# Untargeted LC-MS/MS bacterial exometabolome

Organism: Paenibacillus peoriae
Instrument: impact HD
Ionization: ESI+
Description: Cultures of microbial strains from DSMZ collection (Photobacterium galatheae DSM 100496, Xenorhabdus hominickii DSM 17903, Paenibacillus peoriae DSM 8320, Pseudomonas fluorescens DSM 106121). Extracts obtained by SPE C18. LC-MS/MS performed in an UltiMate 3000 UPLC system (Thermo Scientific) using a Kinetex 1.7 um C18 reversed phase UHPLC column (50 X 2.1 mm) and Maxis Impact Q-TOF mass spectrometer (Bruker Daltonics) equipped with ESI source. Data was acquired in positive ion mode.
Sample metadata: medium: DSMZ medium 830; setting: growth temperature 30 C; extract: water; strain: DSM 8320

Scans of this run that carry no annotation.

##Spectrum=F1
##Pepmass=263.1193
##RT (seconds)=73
m/z (Th) & Abundance [%] \\
70.0137 & 100 \\
71.0172 & 4 \\
83.9963 & 9 \\
86.0488 & 15 \\
98.9307 & 10 \\
99.9355 & 3 \\
102.9227 & 3 \\
115.0131 & 5 \\
116.9459 & 7 \\
120.0409 & 14 \\
130.0255 & 6 \\
132.0428 & 22 \\
134.9591 & 4 \\
142.0289 & 8 \\
143.0353 & 3 \\
144.0461 & 19 \\
159.0585 & 27 \\
160.0583 & 4 \\
162.9863 & 4 \\
167.0530 & 4 \\
170.0298 & 13 \\
171.0327 & 3 \\
180.9959 & 4 \\
195.0463 & 2 \\
197.1012 & 4 \\
200.9906 & 5 \\
203.0549 & 4 \\
263.1201 & 3 \\

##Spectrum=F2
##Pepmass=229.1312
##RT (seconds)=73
m/z (Th) & Abundance [%] \\
70.0139 & 29 \\
72.0292 & 14 \\
86.0493 & 56 \\
87.0520 & 2 \\
98.0159 & 2 \\
98.9311 & 4 \\
106.9212 & 2 \\
116.0297 & 100 \\
117.0342 & 4 \\
129.0624 & 2 \\
132.0630 & 4 \\
150.9340 & 3 \\
162.9857 & 2 \\
180.9983 & 2 \\
181.0638 & 4 \\
210.0482 & 3 \\

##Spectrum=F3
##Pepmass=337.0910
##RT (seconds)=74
m/z (Th) & Abundance [%] \\
70.0120 & 11 \\
86.0143 & 9 \\
86.0488 & 8 \\
98.9274 & 9 \\
100.0309 & 6 \\
101.9075 & 6 \\
103.0100 & 6 \\
110.0302 & 7 \\
116.0295 & 6 \\
120.0411 & 100 \\
121.0439 & 12 \\
129.0634 & 17 \\
130.0110 & 7 \\
132.0462 & 6 \\
136.0432 & 6 \\
145.0255 & 12 \\
148.0362 & 6 \\
159.0555 & 6 \\
160.0629 & 10 \\
166.0540 & 27 \\
167.0583 & 10 \\
181.0269 & 6 \\
186.0959 & 6 \\
187.0793 & 6 \\
189.0565 & 14 \\
235.0790 & 8 \\
292.9684 & 24 \\
337.0880 & 15 \\

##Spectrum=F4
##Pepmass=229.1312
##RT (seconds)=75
m/z (Th) & Abundance [%] \\
70.0136 & 31 \\
72.0298 & 13 \\
86.0486 & 53 \\
110.0537 & 2 \\
113.0705 & 3 \\
116.0300 & 100 \\
117.0333 & 3 \\
124.0407 & 3 \\
125.0338 & 3 \\
127.0517 & 2 \\
139.0490 & 4 \\
141.0642 & 4 \\
155.0796 & 2 \\
157.9713 & 3 \\

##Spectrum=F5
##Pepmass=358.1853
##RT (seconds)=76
m/z (Th) & Abundance [%] \\
70.0136 & 22 \\
86.0491 & 19 \\
87.0517 & 6 \\
104.9904 & 14 \\
116.0293 & 14 \\
120.0124 & 5 \\
120.0405 & 10 \\
126.0158 & 6 \\
129.0647 & 6 \\
130.0110 & 6 \\
136.0426 & 11 \\
139.0486 & 5 \\
141.0672 & 7 \\
163.0411 & 25 \\
166.0277 & 8 \\
171.0460 & 12 \\
183.1219 & 6 \\
199.0813 & 9 \\
201.0952 & 5 \\
209.0659 & 6 \\
227.0821 & 9 \\
245.0914 & 100 \\
246.0945 & 10 \\
249.0738 & 7 \\
292.9693 & 8 \\
314.9904 & 6 \\
317.0285 & 5 \\
329.0840 & 5 \\

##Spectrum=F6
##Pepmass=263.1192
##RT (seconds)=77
m/z (Th) & Abundance [%] \\
70.0132 & 100 \\
71.0162 & 4 \\
83.9955 & 6 \\
86.0474 & 3 \\
98.9305 & 6 \\
99.9340 & 2 \\
102.0128 & 2 \\
102.9239 & 3 \\
115.0129 & 2 \\
116.9446 & 7 \\
120.0406 & 15 \\
130.0266 & 5 \\
132.0440 & 13 \\
133.0473 & 4 \\
134.9598 & 3 \\
142.0290 & 4 \\
143.0308 & 2 \\
144.0446 & 6 \\
152.9738 & 3 \\
157.0427 & 2 \\
159.0591 & 21 \\
160.0596 & 3 \\
162.9884 & 3 \\
166.0527 & 4 \\
170.0289 & 6 \\
171.0347 & 2 \\
180.9950 & 3 \\
263.1195 & 5 \\

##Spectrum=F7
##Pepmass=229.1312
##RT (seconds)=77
m/z (Th) & Abundance [%] \\
69.0158 & 3 \\
70.0135 & 31 \\
72.0297 & 25 \\
84.9919 & 4 \\
86.0487 & 62 \\
87.0535 & 4 \\
91.0079 & 3 \\
98.0177 & 3 \\
104.9901 & 3 \\
112.9922 & 5 \\
113.0666 & 5 \\
116.0302 & 100 \\
116.9474 & 3 \\
117.0351 & 4 \\
132.9192 & 4 \\
141.0654 & 9 \\
152.0261 & 3 \\
172.0109 & 3 \\
211.0831 & 3 \\
215.0016 & 3 \\

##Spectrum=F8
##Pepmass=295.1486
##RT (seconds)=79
m/z (Th) & Abundance [%] \\
83.9976 & 16 \\
84.0320 & 7 \\
86.0489 & 88 \\
87.0541 & 6 \\
91.0085 & 7 \\
98.9315 & 47 \\
107.0065 & 9 \\
116.9462 & 17 \\
119.0107 & 12 \\
120.0410 & 59 \\
121.0426 & 7 \\
123.0056 & 21 \\
129.0636 & 6 \\
132.9205 & 19 \\
136.0391 & 100 \\
144.0447 & 8 \\
147.0087 & 15 \\
150.9352 & 17 \\
152.9737 & 14 \\
165.0233 & 39 \\
166.0529 & 10 \\
176.9583 & 12 \\
182.0525 & 12 \\
188.0390 & 11 \\
189.0461 & 14 \\
191.9440 & 19 \\
194.9722 & 26 \\
212.9858 & 11 \\

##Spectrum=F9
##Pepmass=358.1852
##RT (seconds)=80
m/z (Th) & Abundance [%] \\
70.0132 & 30 \\
83.9953 & 13 \\
84.0336 & 7 \\
86.0489 & 16 \\
98.9301 & 5 \\
104.9891 & 14 \\
105.9942 & 4 \\
110.0286 & 5 \\
114.0253 & 4 \\
116.0297 & 12 \\
120.0417 & 5 \\
129.0651 & 13 \\
132.0279 & 6 \\
136.0444 & 7 \\
148.0251 & 14 \\
152.9541 & 6 \\
152.9708 & 5 \\
163.0427 & 43 \\
169.0669 & 5 \\
171.0447 & 7 \\
199.0823 & 11 \\
227.0774 & 14 \\
240.1121 & 5 \\
243.0088 & 6 \\
245.0918 & 100 \\
246.0943 & 6 \\
255.0852 & 5 \\
292.9659 & 12 \\

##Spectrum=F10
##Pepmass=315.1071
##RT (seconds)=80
m/z (Th) & Abundance [%] \\
83.9995 & 3 \\
84.0340 & 6 \\
98.9312 & 14 \\
104.9902 & 35 \\
110.0277 & 6 \\
116.0307 & 5 \\
116.9450 & 12 \\
128.0356 & 3 \\
129.0618 & 4 \\
130.0261 & 4 \\
134.9588 & 5 \\
136.0421 & 4 \\
140.0352 & 5 \\
149.0258 & 100 \\
150.0284 & 7 \\
150.9339 & 3 \\
152.9751 & 3 \\
154.0542 & 9 \\
170.0313 & 3 \\
176.9595 & 5 \\
185.0795 & 3 \\
194.9714 & 8 \\
196.1036 & 5 \\
212.9856 & 4 \\
214.1195 & 11 \\
233.0486 & 3 \\
235.0935 & 3 \\
292.9660 & 5 \\

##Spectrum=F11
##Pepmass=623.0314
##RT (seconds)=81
m/z (Th) & Abundance [%] \\
289.9259 & 6 \\
291.9202 & 4 \\
331.9389 & 9 \\
351.9469 & 6 \\
393.9606 & 16 \\
413.9680 & 13 \\
415.9646 & 11 \\
455.9812 & 16 \\
457.9789 & 5 \\
475.9883 & 18 \\
477.9829 & 30 \\
540.0028 & 79 \\
541.0064 & 9 \\
558.0129 & 30 \\
623.0322 & 100 \\

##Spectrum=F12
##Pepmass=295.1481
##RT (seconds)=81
m/z (Th) & Abundance [%] \\
83.9959 & 14 \\
86.0496 & 88 \\
87.0520 & 9 \\
98.9326 & 32 \\
110.0283 & 13 \\
116.9445 & 21 \\
119.0079 & 12 \\
120.0410 & 88 \\
123.0046 & 13 \\
124.0079 & 8 \\
129.0650 & 17 \\
132.9214 & 17 \\
134.9601 & 18 \\
136.0385 & 100 \\
137.0420 & 12 \\
144.0434 & 13 \\
146.0242 & 18 \\
147.0289 & 11 \\
150.9363 & 18 \\
165.0229 & 30 \\
166.0543 & 8 \\
176.9606 & 14 \\
186.0636 & 8 \\
188.0414 & 12 \\
189.0465 & 32 \\
194.9745 & 11 \\
209.9589 & 11 \\
212.9844 & 16 \\

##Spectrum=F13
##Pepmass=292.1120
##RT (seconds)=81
m/z (Th) & Abundance [%] \\
83.9978 & 4 \\
86.0494 & 13 \\
91.0082 & 4 \\
110.0321 & 2 \\
115.0121 & 3 \\
118.0258 & 13 \\
120.0406 & 13 \\
123.0060 & 3 \\
130.0281 & 11 \\
132.0439 & 9 \\
132.9207 & 5 \\
136.0387 & 12 \\
142.0314 & 3 \\
143.0360 & 4 \\
144.0453 & 17 \\
146.0248 & 55 \\
147.0269 & 5 \\
150.9337 & 7 \\
156.0454 & 3 \\
158.0526 & 5 \\
159.0591 & 13 \\
165.0226 & 4 \\
170.0300 & 7 \\
174.9935 & 3 \\
188.0418 & 100 \\
189.0447 & 16 \\
191.9470 & 3 \\
205.0722 & 7 \\

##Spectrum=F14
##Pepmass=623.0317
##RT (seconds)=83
m/z (Th) & Abundance [%] \\
289.9252 & 4 \\
291.9228 & 4 \\
331.9398 & 10 \\
351.9467 & 6 \\
353.9420 & 4 \\
393.9597 & 17 \\
395.9564 & 4 \\
413.9677 & 11 \\
415.9647 & 13 \\
455.9816 & 15 \\
457.9773 & 6 \\
475.9870 & 19 \\
477.9839 & 35 \\
540.0033 & 89 \\
541.0068 & 9 \\
558.0146 & 30 \\
559.0160 & 4 \\
623.0327 & 100 \\

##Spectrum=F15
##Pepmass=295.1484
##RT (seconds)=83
m/z (Th) & Abundance [%] \\
70.0140 & 11 \\
83.9973 & 19 \\
84.0348 & 9 \\
86.0491 & 72 \\
98.9318 & 20 \\
116.9474 & 24 \\
119.0086 & 15 \\
120.0408 & 100 \\
123.0077 & 17 \\
132.0439 & 10 \\
134.9570 & 11 \\
136.0403 & 86 \\
146.0260 & 20 \\
147.0278 & 11 \\
150.9347 & 29 \\
152.9747 & 13 \\
160.0648 & 13 \\
165.0230 & 44 \\
166.0544 & 19 \\
176.9612 & 12 \\
188.0427 & 23 \\
189.0465 & 34 \\
191.9435 & 10 \\
192.9480 & 9 \\
194.9716 & 35 \\
195.9731 & 13 \\
209.9568 & 10 \\
212.9847 & 23 \\

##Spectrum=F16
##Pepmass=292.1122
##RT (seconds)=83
m/z (Th) & Abundance [%] \\
83.9962 & 4 \\
86.0488 & 8 \\
118.0250 & 3 \\
120.0404 & 10 \\
130.0268 & 5 \\
132.0419 & 5 \\
132.9207 & 3 \\
136.0387 & 16 \\
142.0307 & 2 \\
143.0362 & 4 \\
144.0453 & 17 \\
145.0488 & 3 \\
146.0250 & 58 \\
150.9326 & 5 \\
158.0496 & 3 \\
159.0591 & 18 \\
160.0638 & 3 \\
165.0235 & 6 \\
170.0278 & 7 \\
170.9224 & 2 \\
183.0624 & 3 \\
187.0605 & 3 \\
188.0420 & 100 \\
189.0445 & 6 \\
205.0713 & 8 \\
209.9534 & 3 \\
230.0914 & 2 \\
247.0794 & 3 \\

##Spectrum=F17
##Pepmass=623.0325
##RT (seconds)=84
m/z (Th) & Abundance [%] \\
289.9244 & 5 \\
331.9409 & 9 \\
351.9474 & 7 \\
393.9606 & 17 \\
413.9677 & 13 \\
415.9629 & 13 \\
455.9813 & 17 \\
457.9750 & 6 \\
475.9879 & 17 \\
477.9829 & 36 \\
478.9818 & 4 \\
540.0034 & 89 \\
541.0051 & 8 \\
558.0148 & 31 \\
559.0165 & 4 \\
623.0322 & 100 \\

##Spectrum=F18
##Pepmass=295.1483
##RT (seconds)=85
m/z (Th) & Abundance [%] \\
83.9961 & 18 \\
86.0490 & 100 \\
98.9309 & 30 \\
110.0322 & 9 \\
116.9455 & 23 \\
118.0265 & 10 \\
119.0114 & 17 \\
120.0412 & 92 \\
121.0448 & 9 \\
123.0068 & 17 \\
130.0259 & 10 \\
132.9197 & 19 \\
134.9605 & 14 \\
136.0390 & 75 \\
145.0506 & 12 \\
147.0288 & 21 \\
150.9356 & 24 \\
160.0600 & 11 \\
165.0216 & 50 \\
176.9565 & 18 \\
182.0531 & 14 \\
186.0660 & 15 \\
188.0405 & 25 \\
189.0444 & 28 \\
191.9444 & 10 \\
194.9725 & 29 \\
209.9567 & 12 \\
212.9858 & 15 \\

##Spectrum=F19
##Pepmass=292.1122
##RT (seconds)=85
m/z (Th) & Abundance [%] \\
83.9990 & 3 \\
84.9931 & 3 \\
86.0498 & 16 \\
98.9307 & 6 \\
107.0075 & 3 \\
118.0258 & 8 \\
119.0304 & 3 \\
120.0408 & 15 \\
123.0047 & 3 \\
130.0274 & 10 \\
132.0433 & 12 \\
132.9202 & 4 \\
136.0395 & 16 \\
142.0273 & 3 \\
144.0469 & 22 \\
145.0468 & 3 \\
146.0245 & 62 \\
147.0271 & 12 \\
150.9352 & 10 \\
158.0513 & 3 \\
159.0582 & 17 \\
170.0286 & 7 \\
183.0623 & 3 \\
188.0420 & 100 \\
189.0445 & 15 \\
205.0713 & 9 \\
209.9598 & 3 \\
230.0892 & 3 \\

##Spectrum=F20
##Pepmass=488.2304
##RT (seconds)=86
m/z (Th) & Abundance [%] \\
84.0314 & 7 \\
86.0121 & 38 \\
102.0124 & 7 \\
110.0331 & 7 \\
127.0466 & 9 \\
129.0648 & 11 \\
130.0123 & 8 \\
136.0388 & 7 \\
141.0293 & 8 \\
141.0657 & 10 \\
143.0464 & 32 \\
143.0828 & 19 \\
148.0243 & 9 \\
171.0466 & 48 \\
183.1193 & 7 \\
187.0436 & 9 \\
195.0485 & 9 \\
205.0595 & 11 \\
226.0905 & 9 \\
240.1144 & 7 \\
241.0617 & 8 \\
245.0548 & 9 \\
258.0865 & 8 \\
259.0717 & 9 \\
300.1033 & 9 \\
318.1145 & 100 \\
319.1222 & 13 \\
486.2466 & 9 \\

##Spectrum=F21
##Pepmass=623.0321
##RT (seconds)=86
m/z (Th) & Abundance [%] \\
289.9251 & 7 \\
331.9393 & 8 \\
351.9462 & 7 \\
353.9419 & 5 \\
393.9604 & 17 \\
413.9692 & 12 \\
415.9644 & 11 \\
455.9812 & 16 \\
457.9760 & 5 \\
475.9875 & 19 \\
477.9835 & 33 \\
540.0023 & 84 \\
541.0043 & 9 \\
558.0132 & 30 \\
559.0157 & 5 \\
623.0323 & 100 \\

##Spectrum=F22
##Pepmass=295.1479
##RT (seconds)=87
m/z (Th) & Abundance [%] \\
83.9966 & 16 \\
86.0499 & 79 \\
98.9317 & 34 \\
103.0094 & 16 \\
116.9451 & 22 \\
119.0079 & 18 \\
120.0406 & 100 \\
123.0057 & 20 \\
132.9213 & 25 \\
133.0450 & 16 \\
136.0392 & 82 \\
144.0447 & 20 \\
146.0243 & 19 \\
147.0291 & 14 \\
149.0258 & 17 \\
150.9355 & 31 \\
160.0625 & 15 \\
165.0225 & 43 \\
176.9597 & 22 \\
182.0526 & 24 \\
186.0628 & 22 \\
188.0415 & 33 \\
189.0421 & 28 \\
191.9422 & 16 \\
194.9726 & 52 \\
212.9844 & 29 \\
230.0936 & 25 \\
248.1025 & 14 \\

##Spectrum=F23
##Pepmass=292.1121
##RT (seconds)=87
m/z (Th) & Abundance [%] \\
83.9964 & 4 \\
86.0493 & 8 \\
110.0293 & 4 \\
115.0093 & 7 \\
118.0245 & 10 \\
120.0408 & 12 \\
123.0035 & 4 \\
130.0269 & 10 \\
132.0440 & 9 \\
132.9200 & 4 \\
133.0480 & 3 \\
136.0415 & 8 \\
142.0298 & 5 \\
144.0463 & 17 \\
146.0251 & 53 \\
147.0283 & 3 \\
150.9333 & 5 \\
159.0592 & 19 \\
165.0248 & 4 \\
170.0281 & 9 \\
182.0533 & 4 \\
183.0655 & 3 \\
184.0839 & 5 \\
188.0423 & 100 \\
189.0453 & 15 \\
191.9465 & 4 \\
205.0721 & 5 \\
230.0952 & 4 \\

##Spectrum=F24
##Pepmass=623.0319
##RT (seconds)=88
m/z (Th) & Abundance [%] \\
289.9258 & 6 \\
331.9404 & 9 \\
351.9472 & 5 \\
393.9612 & 14 \\
413.9660 & 11 \\
415.9655 & 11 \\
455.9804 & 14 \\
475.9870 & 17 \\
477.9830 & 29 \\
478.9853 & 4 \\
540.0026 & 85 \\
541.0062 & 10 \\
558.0143 & 29 \\
623.0325 & 100 \\

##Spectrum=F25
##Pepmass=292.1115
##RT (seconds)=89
m/z (Th) & Abundance [%] \\
86.0507 & 3 \\
103.0103 & 4 \\
115.0090 & 4 \\
118.0249 & 6 \\
120.0406 & 16 \\
130.0277 & 6 \\
132.0434 & 14 \\
132.9223 & 4 \\
136.0373 & 6 \\
142.0276 & 3 \\
143.0383 & 3 \\
144.0445 & 15 \\
146.0246 & 54 \\
147.0261 & 5 \\
148.9386 & 3 \\
149.9263 & 3 \\
150.9348 & 6 \\
159.0586 & 14 \\
165.0231 & 4 \\
170.0281 & 7 \\
183.0626 & 4 \\
188.0422 & 100 \\
189.0433 & 9 \\
191.9459 & 3 \\
205.0700 & 8 \\
212.0812 & 3 \\
230.0928 & 5 \\
248.1071 & 3 \\

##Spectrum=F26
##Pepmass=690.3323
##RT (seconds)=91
m/z (Th) & Abundance [%] \\
86.0489 & 25 \\
187.0785 & 49 \\
187.1131 & 13 \\
188.0819 & 10 \\
197.1002 & 18 \\
215.0765 & 16 \\
215.1143 & 32 \\
227.0366 & 14 \\
229.0972 & 21 \\
244.0710 & 38 \\
262.0826 & 29 \\
263.0844 & 13 \\
312.1422 & 60 \\
313.1430 & 19 \\
316.1359 & 19 \\
330.1526 & 100 \\
331.1538 & 19 \\
344.1324 & 20 \\
345.1319 & 8 \\
361.1643 & 9 \\
401.2282 & 37 \\
429.2276 & 32 \\
445.1867 & 20 \\
530.2791 & 15 \\
540.2679 & 10 \\
558.2767 & 24 \\
622.0289 & 17 \\
690.3339 & 33 \\

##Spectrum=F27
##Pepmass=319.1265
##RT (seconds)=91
m/z (Th) & Abundance [%] \\
84.0330 & 9 \\
86.0527 & 8 \\
87.0081 & 11 \\
98.9316 & 16 \\
110.0284 & 10 \\
130.0271 & 68 \\
132.0446 & 12 \\
143.0342 & 10 \\
144.0454 & 24 \\
146.0254 & 71 \\
146.0615 & 11 \\
156.0458 & 11 \\
158.0630 & 37 \\
159.0616 & 36 \\
168.0503 & 21 \\
169.0471 & 15 \\
170.0304 & 18 \\
171.0589 & 8 \\
182.0287 & 9 \\
185.0785 & 10 \\
188.0415 & 100 \\
189.0450 & 19 \\
197.0418 & 10 \\
215.0581 & 10 \\
239.0591 & 26 \\
243.0568 & 28 \\
250.9463 & 9 \\
292.9677 & 22 \\

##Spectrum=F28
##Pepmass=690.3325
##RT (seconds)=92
m/z (Th) & Abundance [%] \\
86.0487 & 18 \\
133.0211 & 11 \\
187.0798 & 26 \\
187.1155 & 19 \\
197.1027 & 14 \\
201.0968 & 8 \\
215.0783 & 25 \\
215.1143 & 20 \\
217.0548 & 14 \\
227.0414 & 9 \\
229.0950 & 12 \\
244.0719 & 39 \\
262.0854 & 19 \\
288.1382 & 10 \\
312.1392 & 42 \\
316.1383 & 14 \\
330.1522 & 100 \\
331.1512 & 11 \\
344.1318 & 21 \\
401.2278 & 38 \\
402.2363 & 13 \\
429.2216 & 27 \\
430.2254 & 8 \\
445.1844 & 9 \\
476.1847 & 9 \\
540.2583 & 8 \\
558.2750 & 20 \\
690.3255 & 17 \\

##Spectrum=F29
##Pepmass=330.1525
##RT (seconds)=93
m/z (Th) & Abundance [%] \\
83.9978 & 7 \\
86.0480 & 20 \\
95.0028 & 2 \\
104.9903 & 23 \\
106.0063 & 6 \\
116.9456 & 3 \\
129.0645 & 4 \\
138.0273 & 2 \\
141.0300 & 3 \\
142.0484 & 2 \\
149.0251 & 100 \\
150.0297 & 8 \\
150.9336 & 3 \\
166.9510 & 3 \\
188.0437 & 5 \\
188.0989 & 2 \\
192.9391 & 3 \\
197.0999 & 11 \\
198.1021 & 3 \\
210.9464 & 4 \\
247.0777 & 6 \\
259.0791 & 2 \\
285.0571 & 3 \\
291.0772 & 4 \\
304.0702 & 3 \\

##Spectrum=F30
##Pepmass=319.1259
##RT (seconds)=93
m/z (Th) & Abundance [%] \\
70.0150 & 5 \\
86.0500 & 7 \\
110.0277 & 17 \\
116.9467 & 8 \\
118.0240 & 7 \\
120.0403 & 6 \\
129.0640 & 6 \\
130.0276 & 31 \\
142.0289 & 6 \\
143.0368 & 9 \\
144.0449 & 13 \\
146.0250 & 37 \\
154.0302 & 6 \\
158.0629 & 38 \\
159.0586 & 25 \\
169.0468 & 13 \\
169.1001 & 5 \\
170.0297 & 20 \\
171.0572 & 6 \\
184.0433 & 5 \\
188.0422 & 100 \\
189.0433 & 10 \\
196.9814 & 6 \\
239.0566 & 7 \\
243.0527 & 14 \\
244.0561 & 6 \\
285.0688 & 6 \\
292.9656 & 8 \\

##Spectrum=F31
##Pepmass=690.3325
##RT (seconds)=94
m/z (Th) & Abundance [%] \\
86.0479 & 17 \\
187.0793 & 51 \\
187.1153 & 27 \\
197.1004 & 17 \\
201.0959 & 13 \\
215.0777 & 19 \\
215.1131 & 24 \\
217.0576 & 21 \\
227.0429 & 26 \\
229.0970 & 20 \\
244.0712 & 56 \\
262.0858 & 24 \\
288.1391 & 10 \\
312.1405 & 70 \\
313.1429 & 17 \\
316.1377 & 14 \\
330.1526 & 100 \\
331.1556 & 21 \\
344.1327 & 25 \\
361.1609 & 10 \\
401.2320 & 42 \\
402.2326 & 11 \\
429.2245 & 25 \\
445.1835 & 17 \\
446.1903 & 14 \\
540.2618 & 10 \\
558.2754 & 23 \\
690.3336 & 34 \\

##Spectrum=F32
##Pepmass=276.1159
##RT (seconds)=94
m/z (Th) & Abundance [%] \\
98.9310 & 21 \\
110.0295 & 6 \\
116.9453 & 19 \\
118.0243 & 7 \\
129.0677 & 2 \\
130.0266 & 9 \\
132.0420 & 8 \\
132.9206 & 5 \\
134.9602 & 14 \\
143.0368 & 3 \\
144.0456 & 12 \\
146.0259 & 56 \\
147.0283 & 4 \\
150.9346 & 14 \\
152.9717 & 5 \\
159.0595 & 14 \\
160.0581 & 3 \\
168.9442 & 4 \\
170.0296 & 11 \\
174.9384 & 2 \\
176.9779 & 4 \\
188.0423 & 100 \\
189.0467 & 8 \\
191.0578 & 2 \\
194.9711 & 5 \\
194.9912 & 4 \\
212.9850 & 3 \\

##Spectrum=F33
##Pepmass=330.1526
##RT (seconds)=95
m/z (Th) & Abundance [%] \\
70.0151 & 3 \\
83.9971 & 10 \\
86.0497 & 15 \\
98.9318 & 3 \\
104.9900 & 34 \\
106.0042 & 3 \\
110.0290 & 4 \\
129.0284 & 3 \\
129.0641 & 3 \\
130.0701 & 3 \\
141.0320 & 3 \\
149.0253 & 100 \\
150.0284 & 4 \\
151.0569 & 2 \\
156.0670 & 3 \\
159.0541 & 2 \\
159.0733 & 3 \\
176.9610 & 2 \\
188.0413 & 2 \\
192.9355 & 2 \\
194.9709 & 4 \\
197.1010 & 17 \\
210.9450 & 4 \\
211.0397 & 2 \\
247.0764 & 3 \\
270.1039 & 4 \\
286.0551 & 2 \\

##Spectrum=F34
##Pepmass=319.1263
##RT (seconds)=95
m/z (Th) & Abundance [%] \\
84.0344 & 6 \\
98.9299 & 7 \\
110.0295 & 7 \\
116.9444 & 12 \\
118.0268 & 9 \\
120.0420 & 11 \\
130.0270 & 44 \\
134.9589 & 7 \\
143.0367 & 9 \\
144.0430 & 12 \\
146.0251 & 27 \\
147.0295 & 6 \\
149.0261 & 9 \\
152.9726 & 8 \\
158.0623 & 30 \\
159.0603 & 35 \\
169.0450 & 12 \\
170.0297 & 17 \\
171.0597 & 11 \\
185.0405 & 7 \\
188.0416 & 100 \\
189.0458 & 8 \\
199.0651 & 8 \\
239.0596 & 9 \\
243.0535 & 13 \\
256.9478 & 6 \\
285.0707 & 7 \\
292.9649 & 7 \\

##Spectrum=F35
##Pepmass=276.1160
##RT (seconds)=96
m/z (Th) & Abundance [%] \\
98.9315 & 27 \\
99.0110 & 2 \\
116.9443 & 18 \\
118.0248 & 9 \\
130.0275 & 5 \\
132.0422 & 9 \\
132.9191 & 7 \\
134.9588 & 14 \\
142.0287 & 2 \\
143.0370 & 3 \\
144.0457 & 15 \\
145.0465 & 3 \\
146.0246 & 74 \\
147.0266 & 4 \\
150.9357 & 12 \\
152.9729 & 5 \\
158.0534 & 2 \\
159.0580 & 18 \\
170.0287 & 8 \\
176.9791 & 3 \\
188.0415 & 100 \\
189.0453 & 13 \\
191.9415 & 4 \\
194.9729 & 3 \\
194.9897 & 3 \\
205.0689 & 3 \\
212.9854 & 3 \\

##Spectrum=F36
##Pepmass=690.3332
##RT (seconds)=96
m/z (Th) & Abundance [%] \\
86.0483 & 13 \\
133.0222 & 12 \\
187.0800 & 20 \\
188.0866 & 8 \\
197.1001 & 9 \\
201.0928 & 12 \\
215.0791 & 21 \\
215.1140 & 27 \\
217.0556 & 8 \\
227.0415 & 25 \\
229.0941 & 16 \\
243.1116 & 8 \\
244.0704 & 30 \\
262.0821 & 24 \\
288.1339 & 8 \\
312.1394 & 54 \\
316.1326 & 15 \\
330.1512 & 100 \\
331.1553 & 21 \\
332.1602 & 7 \\
344.1304 & 13 \\
401.2321 & 53 \\
402.2298 & 15 \\
429.2255 & 41 \\
445.1805 & 10 \\
476.2040 & 13 \\
558.2842 & 9 \\
690.3305 & 25 \\

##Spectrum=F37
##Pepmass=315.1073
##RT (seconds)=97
m/z (Th) & Abundance [%] \\
98.9311 & 19 \\
101.9069 & 2 \\
104.9909 & 39 \\
110.0280 & 9 \\
116.9468 & 6 \\
120.0404 & 5 \\
129.0644 & 3 \\
130.0086 & 3 \\
130.0251 & 2 \\
132.0660 & 3 \\
134.9580 & 8 \\
136.0345 & 3 \\
136.8948 & 3 \\
149.0252 & 100 \\
150.0289 & 12 \\
156.0484 & 3 \\
158.0607 & 6 \\
159.0595 & 6 \\
172.9180 & 3 \\
176.9605 & 5 \\
188.0419 & 3 \\
194.9725 & 18 \\
203.0041 & 3 \\
205.0715 & 3 \\
212.9848 & 7 \\
235.0967 & 4 \\
274.9575 & 2 \\
292.9707 & 6 \\

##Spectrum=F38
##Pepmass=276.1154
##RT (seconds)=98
m/z (Th) & Abundance [%] \\
70.0131 & 2 \\
98.9304 & 28 \\
116.9453 & 23 \\
118.0244 & 11 \\
119.0278 & 3 \\
120.0388 & 3 \\
130.0267 & 6 \\
132.0428 & 9 \\
132.9208 & 7 \\
134.9595 & 10 \\
142.0277 & 3 \\
144.0452 & 17 \\
145.0487 & 2 \\
146.0247 & 63 \\
147.0276 & 7 \\
150.9355 & 13 \\
152.9728 & 5 \\
154.9141 & 2 \\
159.0600 & 17 \\
170.0286 & 13 \\
173.9515 & 2 \\
176.9594 & 3 \\
188.0421 & 100 \\
189.0461 & 14 \\
191.9425 & 3 \\
194.9891 & 3 \\
205.0725 & 7 \\
209.9561 & 3 \\

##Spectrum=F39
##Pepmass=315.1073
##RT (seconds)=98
m/z (Th) & Abundance [%] \\
82.0171 & 2 \\
86.0504 & 2 \\
98.9319 & 18 \\
104.9909 & 43 \\
105.9962 & 3 \\
110.0281 & 12 \\
116.9461 & 9 \\
120.0407 & 4 \\
121.9943 & 2 \\
130.0129 & 3 \\
134.9614 & 7 \\
149.0253 & 100 \\
150.0283 & 9 \\
152.9725 & 3 \\
156.0426 & 3 \\
158.0493 & 4 \\
176.9592 & 8 \\
185.0261 & 3 \\
190.9315 & 3 \\
194.9720 & 15 \\
201.0972 & 3 \\
205.0759 & 3 \\
212.9838 & 4 \\
235.0930 & 3 \\
242.0617 & 2 \\
255.0937 & 2 \\
274.9619 & 3 \\
292.9678 & 9 \\

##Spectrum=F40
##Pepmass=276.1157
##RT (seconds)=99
m/z (Th) & Abundance [%] \\
90.9030 & 2 \\
98.9311 & 21 \\
99.0099 & 3 \\
116.9452 & 15 \\
118.0247 & 13 \\
130.0279 & 8 \\
132.0419 & 7 \\
132.9178 & 4 \\
133.0437 & 2 \\
134.9599 & 9 \\
143.0353 & 4 \\
144.0457 & 16 \\
146.0249 & 66 \\
147.0288 & 6 \\
150.9347 & 12 \\
152.9748 & 4 \\
155.9394 & 3 \\
158.9631 & 3 \\
159.0590 & 19 \\
170.0295 & 14 \\
188.0419 & 100 \\
189.0467 & 9 \\
194.9722 & 2 \\
197.1015 & 3 \\
205.0697 & 4 \\

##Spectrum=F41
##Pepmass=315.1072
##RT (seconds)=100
m/z (Th) & Abundance [%] \\
80.9875 & 2 \\
84.0333 & 2 \\
98.9302 & 10 \\
104.9911 & 28 \\
110.0289 & 9 \\
115.0113 & 2 \\
116.0306 & 2 \\
116.9448 & 6 \\
120.0405 & 3 \\
130.0107 & 3 \\
134.9610 & 6 \\
140.0375 & 3 \\
149.0247 & 100 \\
150.0302 & 11 \\
151.0322 & 2 \\
152.9730 & 5 \\
156.0388 & 3 \\
176.9587 & 6 \\
194.9723 & 14 \\
207.0951 & 2 \\
212.9831 & 7 \\
218.0421 & 2 \\
220.0106 & 2 \\
234.0480 & 3 \\
273.0962 & 2 \\
292.9656 & 9 \\

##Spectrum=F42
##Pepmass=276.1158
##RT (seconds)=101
m/z (Th) & Abundance [%] \\
98.9312 & 21 \\
116.9459 & 17 \\
118.0268 & 6 \\
130.0284 & 8 \\
132.0426 & 7 \\
132.9206 & 16 \\
134.9595 & 13 \\
142.0291 & 4 \\
143.0403 & 2 \\
144.0450 & 11 \\
145.0457 & 2 \\
146.0245 & 66 \\
147.0268 & 5 \\
150.9342 & 14 \\
152.9711 & 8 \\
159.0591 & 17 \\
168.9484 & 3 \\
170.0283 & 8 \\
173.9558 & 3 \\
185.0792 & 2 \\
188.0418 & 100 \\
189.0452 & 13 \\
194.9736 & 3 \\
194.9902 & 3 \\
205.0731 & 6 \\

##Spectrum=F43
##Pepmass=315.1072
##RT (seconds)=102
m/z (Th) & Abundance [%] \\
84.0325 & 3 \\
98.9317 & 10 \\
104.9908 & 28 \\
105.9931 & 3 \\
110.0311 & 4 \\
116.9454 & 11 \\
120.0405 & 4 \\
121.9937 & 2 \\
134.9604 & 7 \\
140.0356 & 6 \\
149.0257 & 100 \\
150.0281 & 9 \\
156.0404 & 5 \\
158.0615 & 3 \\
170.0292 & 2 \\
175.0913 & 2 \\
176.9594 & 7 \\
194.9712 & 10 \\
212.9807 & 4 \\
215.0094 & 2 \\
232.9776 & 2 \\
235.0980 & 3 \\
253.1058 & 3 \\
292.9695 & 11 \\

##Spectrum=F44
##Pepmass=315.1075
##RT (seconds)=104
m/z (Th) & Abundance [%] \\
84.0351 & 5 \\
86.0497 & 3 \\
98.0181 & 3 \\
98.9319 & 14 \\
104.9905 & 38 \\
105.9943 & 4 \\
110.0286 & 7 \\
116.9437 & 5 \\
134.9580 & 6 \\
140.0320 & 7 \\
141.0659 & 4 \\
149.0252 & 100 \\
150.0309 & 10 \\
152.9746 & 3 \\
159.0566 & 7 \\
175.0867 & 2 \\
176.9598 & 8 \\
188.0409 & 3 \\
191.0992 & 2 \\
194.0625 & 3 \\
194.9715 & 9 \\
196.9711 & 3 \\
212.9834 & 5 \\
217.0819 & 2 \\
233.0432 & 3 \\
256.9431 & 4 \\
274.9556 & 7 \\
292.9688 & 8 \\

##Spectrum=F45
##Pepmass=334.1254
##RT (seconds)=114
m/z (Th) & Abundance [%] \\
83.9959 & 8 \\
98.9322 & 4 \\
102.0106 & 7 \\
104.9907 & 29 \\
105.9920 & 2 \\
116.9515 & 3 \\
125.0315 & 2 \\
130.0276 & 13 \\
132.0412 & 4 \\
134.9581 & 2 \\
139.0099 & 3 \\
144.0458 & 5 \\
146.0253 & 19 \\
149.0251 & 100 \\
150.0291 & 8 \\
159.0581 & 10 \\
170.0287 & 7 \\
176.0526 & 4 \\
188.0419 & 54 \\
189.0453 & 6 \\
194.9697 & 3 \\
205.0692 & 5 \\
212.9816 & 2 \\
225.0797 & 7 \\
270.1053 & 9 \\
274.9511 & 2 \\
292.9714 & 3 \\
316.1165 & 2 \\

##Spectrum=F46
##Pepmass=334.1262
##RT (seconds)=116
m/z (Th) & Abundance [%] \\
83.9966 & 6 \\
86.0492 & 2 \\
98.9304 & 4 \\
104.9907 & 30 \\
111.0178 & 2 \\
118.0249 & 2 \\
120.0408 & 3 \\
130.0270 & 15 \\
139.0144 & 4 \\
144.0447 & 3 \\
146.0262 & 17 \\
149.0251 & 100 \\
150.0262 & 9 \\
152.9747 & 3 \\
153.0319 & 3 \\
158.0591 & 3 \\
159.0598 & 22 \\
170.0290 & 7 \\
177.0176 & 4 \\
187.0625 & 3 \\
188.0425 & 63 \\
189.0452 & 9 \\
205.0715 & 7 \\
225.0778 & 5 \\
253.0767 & 2 \\
270.1037 & 11 \\
274.9565 & 3 \\
292.9702 & 7 \\

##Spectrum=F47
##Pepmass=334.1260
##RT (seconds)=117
m/z (Th) & Abundance [%] \\
83.9965 & 9 \\
98.9280 & 4 \\
102.0106 & 3 \\
104.9909 & 21 \\
116.0311 & 3 \\
116.9445 & 3 \\
130.0271 & 17 \\
132.0436 & 9 \\
142.0305 & 4 \\
144.0447 & 4 \\
146.0244 & 15 \\
149.0248 & 100 \\
150.0300 & 12 \\
152.9727 & 2 \\
153.0332 & 4 \\
159.0582 & 9 \\
170.0249 & 4 \\
187.0548 & 3 \\
188.0418 & 70 \\
189.0458 & 8 \\
194.9721 & 4 \\
197.9457 & 3 \\
205.0716 & 12 \\
243.0876 & 2 \\
249.0482 & 3 \\
270.1047 & 7 \\
274.9558 & 3 \\
292.9697 & 8 \\

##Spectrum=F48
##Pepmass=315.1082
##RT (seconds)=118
m/z (Th) & Abundance [%] \\
98.9308 & 15 \\
104.9901 & 46 \\
110.0298 & 8 \\
112.0451 & 4 \\
116.9444 & 7 \\
134.9593 & 5 \\
140.0346 & 9 \\
149.0247 & 100 \\
150.0300 & 8 \\
152.9762 & 4 \\
154.9061 & 2 \\
158.9722 & 4 \\
176.9600 & 6 \\
188.0376 & 3 \\
190.9288 & 2 \\
194.9738 & 10 \\
197.1001 & 3 \\
212.9828 & 9 \\
214.9884 & 4 \\
271.0257 & 2 \\
274.9598 & 4 \\
292.9685 & 3 \\

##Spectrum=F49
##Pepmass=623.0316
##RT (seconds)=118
m/z (Th) & Abundance [%] \\
289.9243 & 4 \\
331.9395 & 8 \\
351.9458 & 6 \\
393.9601 & 17 \\
413.9678 & 12 \\
415.9633 & 11 \\
455.9805 & 15 \\
457.9761 & 6 \\
475.9876 & 17 \\
477.9833 & 28 \\
540.0027 & 84 \\
541.0038 & 10 \\
558.0138 & 28 \\
623.0319 & 100 \\

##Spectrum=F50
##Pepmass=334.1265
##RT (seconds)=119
m/z (Th) & Abundance [%] \\
83.9969 & 11 \\
84.0326 & 2 \\
86.0495 & 4 \\
98.9313 & 6 \\
104.9903 & 28 \\
105.9936 & 3 \\
116.9421 & 3 \\
125.0294 & 2 \\
130.0273 & 15 \\
132.0424 & 8 \\
145.0470 & 2 \\
146.0239 & 23 \\
147.0310 & 2 \\
149.0253 & 100 \\
150.0290 & 13 \\
153.0296 & 3 \\
159.0587 & 16 \\
170.0288 & 4 \\
188.0413 & 60 \\
189.0450 & 5 \\
197.9466 & 3 \\
205.0730 & 6 \\
225.0765 & 2 \\
249.0556 & 3 \\
270.1036 & 10 \\
274.9568 & 3 \\
292.9644 & 4 \\

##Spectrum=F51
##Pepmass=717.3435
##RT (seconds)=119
m/z (Th) & Abundance [%] \\
86.0489 & 43 \\
102.0118 & 13 \\
133.0225 & 23 \\
183.0814 & 23 \\
201.0956 & 40 \\
202.0991 & 13 \\
211.0816 & 16 \\
216.0730 & 30 \\
226.0567 & 17 \\
228.1118 & 33 \\
229.0938 & 80 \\
244.0711 & 100 \\
245.0645 & 11 \\
262.0802 & 37 \\
324.1791 & 16 \\
340.1367 & 14 \\
342.1875 & 18 \\
357.1618 & 41 \\
358.1274 & 12 \\
358.1508 & 13 \\
359.1086 & 17 \\
376.1353 & 31 \\
456.2425 & 15 \\
472.1989 & 14 \\
489.2236 & 27 \\
567.2745 & 12 \\
585.2854 & 36 \\
717.3475 & 25 \\
